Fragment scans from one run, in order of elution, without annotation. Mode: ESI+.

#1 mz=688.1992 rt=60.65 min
149.044:440 150.043:98 151.041:146 167.055:112 221.083:267 222.084:124 223.080:212 225.042:304 226.043:141 227.038:236 239.094:171 241.091:138 283.048:84 285.009:137 286.009:107 287.006:203 299.061:85 301.058:174 341.016:125 342.017:153 343.014:457 344.016:177 345.013:134 355.069:167 356.070:190 357.067:455 358.067:179 359.031:322 360.028:321 361.025:999 362.025:410 363.023:369 402.981:94 431.086:162 432.086:81 433.084:119

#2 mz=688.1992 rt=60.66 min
283.139:34 341.097:48 342.083:54 343.078:137 344.082:86 345.141:61 355.152:66 356.134:83 357.144:182 358.155:107 359.112:85 429.186:177 430.197:308 431.194:999 432.171:681 433.154:784 447.202:30 448.170:25 669.716:21 671.404:28

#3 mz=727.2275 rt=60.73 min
363.327:29 364.331:34 365.363:72 390.371:33 414.473:108 415.382:53 470.339:30 475.482:59 497.734:26 541.479:29 563.688:48 585.732:56 594.181:31 595.780:27 596.864:76 601.615:42 602.633:53 603.683:47 608.920:48 609.911:119 615.485:25 625.662:32 628.733:54 631.865:28 633.585:36 666.623:31 667.616:140 668.676:42 669.697:103 670.633:53 671.544:26 683.708:999 684.675:305 708.822:68 709.857:260 711.024:33

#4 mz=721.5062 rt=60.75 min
184.093:999 185.088:169 186.121:36 359.442:42 364.375:75 483.548:36 580.697:30 581.821:71 591.684:32 592.590:25 598.783:66 607.597:33 661.817:51 663.631:618 664.770:58 686.767:27 687.781:34 692.634:25 703.817:134 704.786:211 705.677:645

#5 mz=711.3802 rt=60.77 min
311.388:44 319.349:191 337.359:999 339.967:230 441.419:36 442.355:30 580.795:70 590.764:60 591.672:36 612.624:130 613.667:39 650.880:23 651.728:34 655.696:35 664.661:22 665.666:59 675.713:21 692.722:133 694.209:877

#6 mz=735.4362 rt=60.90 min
184.009:999 184.934:92 321.988:174 361.348:285 379.417:774 393.364:20 394.422:24 395.434:28 396.412:24 592.766:22 593.749:67 594.730:29 716.884:94 718.331:382

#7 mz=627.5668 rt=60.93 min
227.287:22 264.309:29 269.244:60 283.230:35 293.258:84 311.287:213 312.112:26 313.327:30 341.375:437 343.390:32 385.417:74 387.425:55 496.689:35 510.615:20 515.478:71 553.413:31 567.624:40 569.693:40 571.552:999 591.640:25 609.675:467 610.696:49

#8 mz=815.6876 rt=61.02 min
184.042:999 185.034:254 186.031:77 630.680:24 797.790:290

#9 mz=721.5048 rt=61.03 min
184.103:999 185.116:61 365.400:338 366.365:121 579.617:62 580.696:102 591.620:62 592.667:33 661.724:22 663.691:34 702.848:79 703.716:146 704.813:60

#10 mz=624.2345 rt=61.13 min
147.065:22 149.045:407 167.055:122 207.031:49 209.011:25 221.084:999 225.042:721 227.022:30 239.094:664 281.051:220 295.102:683 299.061:378 313.113:102 355.069:87 359.028:39 369.121:277

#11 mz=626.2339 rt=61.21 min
147.065:29 149.044:638 150.043:81 151.041:146 167.055:206 168.055:29 169.051:43 207.031:54 209.013:28 221.084:999 222.084:270 223.080:393 225.042:906 226.042:258 227.038:381 239.094:669 240.095:211 241.091:252 281.051:175 282.051:70 283.048:123 295.102:347 296.103:153 297.100:280 299.061:332 300.062:130 301.058:230 313.113:85 315.109:54 355.069:38 357.067:81 359.026:29 361.022:33 369.120:78 370.124:42 371.119:112

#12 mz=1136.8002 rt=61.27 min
253.836:81 281.318:102 309.331:140 399.300:128 401.307:96 408.480:129 415.922:51 484.398:173 514.047:48 538.689:136 621.447:176 632.894:311 633.984:329 650.811:73 657.830:99 679.947:111 708.567:37 796.698:76 798.462:137 849.764:75 890.952:221 912.896:103 916.821:183 931.023:83 961.609:90 962.545:113 1010.248:375 1019.656:110 1037.124:600 1049.090:84 1059.101:99 1068.170:83 1076.908:189 1101.070:373 1105.047:215 1119.225:999

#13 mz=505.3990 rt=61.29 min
109.146:22 123.131:34 125.103:21 137.170:37 151.082:46 165.204:38 221.173:21 281.220:49 282.052:31 283.220:46 323.379:21 333.374:26 379.445:26 417.461:47 445.466:40 446.533:29 447.503:51 449.502:40 459.670:39 461.682:32 473.553:25 487.557:999 488.671:76 496.478:29 497.183:76

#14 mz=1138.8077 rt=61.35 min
367.315:83 442.443:63 443.451:95 482.501:123 512.490:159 516.693:84 532.545:88 625.620:58 648.579:135 652.707:76 654.712:86 675.812:84 708.580:119 743.598:72 765.615:108 770.734:189 784.727:282 794.650:78 820.193:87 839.145:138 869.804:247 895.804:173 914.737:113 956.059:253 966.923:154 986.893:78 997.564:58 1003.968:78 1028.917:149 1063.770:85 1079.416:109 1108.931:202 1111.329:105 1120.999:999 1121.877:146 1122.678:127

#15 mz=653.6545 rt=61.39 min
240.074:31 297.337:26 311.334:25 313.211:141 341.301:179 369.413:39 385.293:21 387.437:53 397.315:82 415.488:68 541.455:40 561.589:29 566.650:314 577.666:23 579.510:57 593.634:58 595.416:97 596.363:20 597.600:628 617.860:89 618.738:30 621.773:21 623.090:27 635.621:999 636.540:215 644.693:22

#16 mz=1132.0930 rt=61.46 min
438.416:209 479.358:160 493.685:136 497.360:143 505.598:170 533.854:122 573.624:243 583.602:144 605.862:149 615.852:178 627.893:600 644.839:222 645.882:713 665.071:504 725.632:200 747.628:142 782.906:330 783.789:268 790.873:115 810.957:272 878.721:300 970.082:378 972.062:117 998.021:192 1043.274:125 1044.146:169 1058.121:320 1070.097:513 1074.304:422 1084.161:134 1100.186:187 1102.297:119 1114.251:999 1114.883:221 1115.531:567 1128.699:179

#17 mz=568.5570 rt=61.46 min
97.101:55 111.117:43 267.267:306 268.271:311 269.273:30 272.295:24 282.278:133 282.315:30 283.282:228 284.284:110 296.330:115 297.333:21 300.325:999 301.292:54 301.328:22 302.295:35 310.309:106 311.313:206 312.317:105 328.356:35 329.323:41 330.327:27 549.579:22 550.590:70

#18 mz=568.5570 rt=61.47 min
267.335:523 268.303:608 269.290:94 282.341:782 283.330:850 284.333:448 301.346:496 302.322:178 310.373:555 311.353:999 312.370:520 328.409:231 329.375:304 330.360:213 522.716:64 549.749:113 550.721:466

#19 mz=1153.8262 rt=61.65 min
311.260:112 418.507:85 478.569:74 509.411:102 545.512:144 577.525:159 593.693:102 600.776:136 604.457:108 641.640:133 667.799:294 685.842:79 700.605:146 716.663:94 727.357:78 765.954:81 793.939:139 828.935:79 832.955:141 845.882:95 900.059:107 924.115:81 992.867:76 1019.655:113 1024.026:97 1050.046:100 1052.304:204 1066.635:101 1068.578:159 1078.039:207 1081.721:114 1092.464:205 1094.100:370 1108.705:123 1118.092:187 1136.249:999

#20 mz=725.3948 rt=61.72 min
340.068:236 351.408:999 707.699:142 708.467:483

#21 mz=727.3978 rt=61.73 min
235.277:23 333.394:282 334.396:176 335.411:126 340.037:241 341.122:117 342.112:167 350.056:25 351.409:999 352.417:702 353.417:577 354.224:22 669.781:37 670.698:49 683.596:26 708.647:125 709.625:613 710.499:808

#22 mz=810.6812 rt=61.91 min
124.999:21 146.981:245 184.073:999 605.547:91 626.581:37 627.524:129 627.591:245 751.479:20 751.589:105 810.672:111

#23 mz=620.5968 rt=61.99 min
337.393:34 520.689:21 560.675:37 562.611:24 584.711:38 588.789:23 602.714:999 603.679:98

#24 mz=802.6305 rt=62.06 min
184.064:999 185.040:57 617.800:32 659.726:20 660.775:47 661.717:392 678.744:82 679.750:23 742.955:27 743.614:31 759.702:240 784.861:170 785.845:25

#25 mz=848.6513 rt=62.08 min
183.991:999 184.804:44 538.624:22 552.371:69 661.750:20 662.792:42 663.745:144 665.730:35 707.723:442 761.546:25 789.589:213 790.758:36 805.714:68 813.959:24 830.192:36 830.865:99 831.910:44

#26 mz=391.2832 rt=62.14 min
113.138:291 149.049:839 167.023:189 261.073:199 279.155:999 279.789:59 373.362:45

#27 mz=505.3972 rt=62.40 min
111.110:33 123.089:50 127.133:29 137.079:53 151.161:78 153.155:45 165.180:62 169.127:26 191.237:28 193.220:33 197.192:27 235.280:28 253.188:40 281.173:106 295.220:33 309.367:41 337.405:95 343.196:33 361.386:27 365.431:48 373.335:31 375.343:25 393.382:44 407.479:55 417.260:42 429.426:48 445.406:54 447.442:73 448.686:25 449.550:52 459.741:32 469.807:100 486.567:70 487.543:999 488.449:217 497.037:89

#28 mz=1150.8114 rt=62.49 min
295.315:172 367.316:119 472.419:109 496.278:119 498.512:138 499.544:155 501.422:145 518.478:109 543.351:166 544.475:190 547.382:122 548.546:256 559.522:102 566.592:107 628.576:108 646.684:110 730.655:149 744.658:83 784.781:83 802.894:82 816.915:85 823.868:99 829.097:80 830.833:132 887.788:117 909.061:128 1010.171:134 1019.121:170 1023.240:91 1062.384:113 1063.788:86 1076.377:79 1106.927:118 1116.231:132 1119.396:87 1133.172:999

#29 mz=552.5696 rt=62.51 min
239.294:55 253.303:30 267.254:25 283.275:29 296.357:94 297.359:39 311.378:33 325.270:22 339.353:30 409.496:26 438.712:20 492.561:29 494.583:32 495.406:53 496.409:240 499.704:24 516.767:26 517.668:125 520.423:27 534.626:514 535.621:999

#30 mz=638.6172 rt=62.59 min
267.269:52 283.262:950 296.330:28 311.293:999 323.330:44 338.309:21 352.394:36 620.630:57

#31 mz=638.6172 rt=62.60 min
267.328:37 283.279:808 284.129:39 311.331:999 324.348:23 352.389:42 353.408:38 396.438:25 412.683:56 481.543:22 538.710:27 550.675:76 562.514:36 564.694:28 565.709:43 578.631:93 579.497:25 580.550:89 581.920:49 582.592:28 590.931:23 593.674:21 594.781:59 602.799:50 603.736:124 604.841:30 608.860:22 619.905:244 620.743:975 621.758:251 629.550:67 630.481:24

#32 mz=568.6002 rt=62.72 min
267.281:840 268.271:999 269.218:131 282.283:76 283.293:84 298.317:85 299.330:96 300.335:341 301.334:198 311.309:92 312.327:127 532.672:799 534.749:198 549.711:258 550.701:679 551.650:329

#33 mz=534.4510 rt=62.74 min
149.157:21 179.173:29 194.202:26 197.126:23 205.195:23 240.268:21 250.309:29 267.324:27 269.205:33 281.307:40 282.326:37 284.346:72 296.342:31 338.406:346 347.324:22 348.402:21 366.377:24 408.483:28 417.666:21 446.792:23 450.654:39 458.545:38 472.746:31 474.459:115 476.538:125 477.698:22 488.426:31 492.659:23 498.389:101 501.652:37 502.696:35 506.738:75 515.695:148 516.564:999 517.478:304 525.486:44

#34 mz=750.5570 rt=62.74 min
124.999:47 146.981:25 184.073:999 185.076:232 186.077:103 626.583:36

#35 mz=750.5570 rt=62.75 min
184.091:999 185.086:266 186.138:58 359.397:26 361.348:41 364.336:224 365.384:22 387.471:125 390.320:216 392.457:105 609.701:57 626.717:647 627.746:26 690.875:24 692.820:28 707.727:40 714.791:26 715.862:24 731.937:42 732.786:224 733.889:46

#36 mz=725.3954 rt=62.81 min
333.394:241 340.057:246 351.400:999 361.424:30 364.344:140 365.370:48 601.711:37 627.693:38 666.722:91 667.656:22 669.622:51 681.714:22 706.816:102 708.254:711

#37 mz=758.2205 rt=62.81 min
147.065:30 149.045:609 167.055:184 184.073:602 221.084:370 223.063:36 225.042:314 239.094:228 281.051:594 285.009:135 295.103:28 299.061:999 326.964:44 341.017:364 344.976:185 355.069:421 359.028:694 367.320:38 400.984:35 415.036:527 418.994:21 429.088:170 460.949:21 475.002:64 503.106:46

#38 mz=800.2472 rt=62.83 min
120.966:38 125.000:30 162.955:32 164.007:21 184.073:999 185.077:36 741.704:21

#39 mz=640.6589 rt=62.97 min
284.350:38 296.350:157 298.326:24 299.330:28 312.352:46 368.439:30 426.481:72 440.540:98 454.556:69 492.650:36 506.672:43 508.776:21 510.652:110 520.691:39 522.692:30 524.672:119 536.699:24 538.666:125 550.681:24 552.665:133 566.680:109 578.742:23 580.712:88 594.750:53 604.829:50 606.755:21 621.953:26 622.795:999 623.698:53

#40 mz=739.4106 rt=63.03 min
340.013:222 347.351:254 365.374:999 370.443:125 378.380:24 379.345:26 608.782:69 615.737:21 641.654:21 681.693:27 683.745:42 695.538:23 720.708:89 721.860:287 722.501:415

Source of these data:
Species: Homo sapiens
Instrument: LTQ Orbitrap Velos
Time: 48 h
Method: lipidomics LC-MS/MS, HSST3 column, positive mode
Material: primary lung fibroblasts
Treatment: icMERS-CoV infection
Title: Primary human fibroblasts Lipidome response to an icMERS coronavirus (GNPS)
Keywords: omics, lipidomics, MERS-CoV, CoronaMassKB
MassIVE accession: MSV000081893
